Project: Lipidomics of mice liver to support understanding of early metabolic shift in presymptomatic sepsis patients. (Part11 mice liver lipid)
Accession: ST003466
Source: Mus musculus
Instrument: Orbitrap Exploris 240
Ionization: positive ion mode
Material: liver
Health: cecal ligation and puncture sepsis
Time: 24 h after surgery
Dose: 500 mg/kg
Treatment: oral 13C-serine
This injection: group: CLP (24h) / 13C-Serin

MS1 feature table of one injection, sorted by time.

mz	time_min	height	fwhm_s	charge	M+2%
845.700	16.69	3.4e5	5	1	-
917.828	16.69	3.3e5	5	-	-
751.552	16.69	2.0e5	6	-	-
694.521	16.69	1.8e5	14	2	-
777.573	16.69	1.6e5	5	-	-
759.231	16.69	1.4e5	11	-	-
203.081	16.69	1.3e5	5	-	-
730.533	16.69	1.3e5	11	-	-
836.958	16.69	1.2e5	13	3	-
772.567	16.69	1.2e5	5	-	-
930.847	16.70	1.0e6	5	1	-
928.832	16.70	1.0e6	5	1	-
866.817	16.70	3.1e5	6	1	-
949.757	16.70	2.6e5	7	-	-
834.826	16.70	1.5e5	3	-	-
791.583	16.70	1.5e5	5	-	-
778.581	16.70	1.4e5	8	-	-
767.561	16.70	1.3e5	13	-	-
984.895	16.71	5.2e5	5	1	46
933.789	16.71	4.3e5	5	1	21
970.878	16.71	2.3e5	6	1	-
1327.014	16.71	1.9e5	4	1	-
779.248	16.71	1.3e5	27	-	-
801.584	16.71	1.2e5	5	-	-
1285.860	16.75	1.7e5	3	2	-
838.786	16.83	3.5e5	9	1	17
890.814	16.83	2.4e5	5	1	-
843.742	16.83	2.0e5	7	-	-
946.880	16.83	1.8e5	5	1	-
894.849	16.84	3.3e5	7	1	22
864.800	16.84	1.5e5	7	1	-
920.863	16.84	1.5e5	6	1	-
1322.868	16.84	1.2e5	3	2	-
1354.251	16.86	5.4e5	5	1	55
696.608	16.86	4.0e5	5	1	-
1337.266	16.86	3.5e5	5	-	-
1026.996	16.86	1.9e5	3	1	-
1317.299	16.86	1.6e5	3	-	-
675.678	16.87	1.3e6	3	1	15
680.633	16.87	8.1e5	5	1	13
1331.233	16.87	3.0e5	5	1	-
1332.321	16.87	2.8e5	3	-	-
1326.278	16.87	2.1e5	3	1	55
703.709	16.87	1.6e5	3	-	-
758.568	16.87	1.3e5	6	-	-
717.725	16.88	1.3e5	3	-	-
1360.378	16.92	1.7e5	3	2	-
960.895	16.94	4.2e5	5	1	30
909.788	16.95	4.2e5	6	1	27
934.879	16.95	3.7e5	5	1	25
883.772	16.95	3.5e5	5	1	27
930.848	16.95	3.4e5	6	1	-
899.746	16.95	1.9e5	5	1	-
946.880	16.95	1.6e5	5	-	-
904.832	16.96	7.4e5	5	1	-
852.801	16.96	6.4e5	5	1	21
878.817	16.96	5.5e5	5	1	-
908.864	16.96	4.4e5	5	1	19
857.757	16.96	4.3e5	5	1	24
925.762	16.96	2.5e5	5	1	27
935.805	16.96	2.0e5	5	1	-
873.730	16.96	1.9e5	5	1	-
986.911	16.96	1.8e5	6	1	-
1295.177	16.99	1.5e5	6	1	49
1397.386	16.99	1.4e5	3	2	-
866.817	17.08	1.3e5	8	1	-
908.862	17.20	1.3e5	6	1	-
906.848	17.20	1.3e5	5	1	-
880.832	17.21	4.3e5	5	1	20
885.789	17.21	2.9e5	5	1	23
936.895	17.21	2.7e5	5	1	26
901.762	17.21	1.4e5	4	1	-
964.926	17.45	2.1e5	6	1	-
908.864	17.46	2.9e5	5	1	23
913.820	17.46	1.8e5	5	1	-
922.880	17.56	1.2e5	7	1	-
936.895	17.68	1.6e5	6	1	-
950.911	17.75	1.2e5	7	1	-
1195.125	17.77	3.0e5	4	1	35
1123.016	17.77	1.4e5	4	1	-
1284.118	18.02	1.7e5	4	1	52
1263.187	18.03	4.0e5	5	1	53
869.147	18.03	1.2e5	11	-	-
1331.249	18.24	1.6e5	4	1	49
473.377	18.43	1.6e5	170	-	-
782.580	18.45	1.2e5	9	-	-
772.570	18.47	1.3e5	5	-	-
701.860	18.55	1.2e5	39	-	-
1007.724	18.77	1.2e5	190	-	-
1006.720	18.90	1.4e5	270	-	-
840.126	18.93	1.5e5	64	-	-
789.575	18.96	1.5e5	5	-	-
701.193	18.99	1.2e5	34	-	-
721.207	19.07	1.2e5	31	-	-
759.901	19.08	1.3e5	64	-	-
371.240	19.18	7.0e5	247	-	-
338.342	19.24	2.3e5	278	-	-
798.262	19.29	1.4e5	84	3	-
733.545	19.30	1.2e5	23	-	-
549.507	19.36	1.3e5	241	-	-
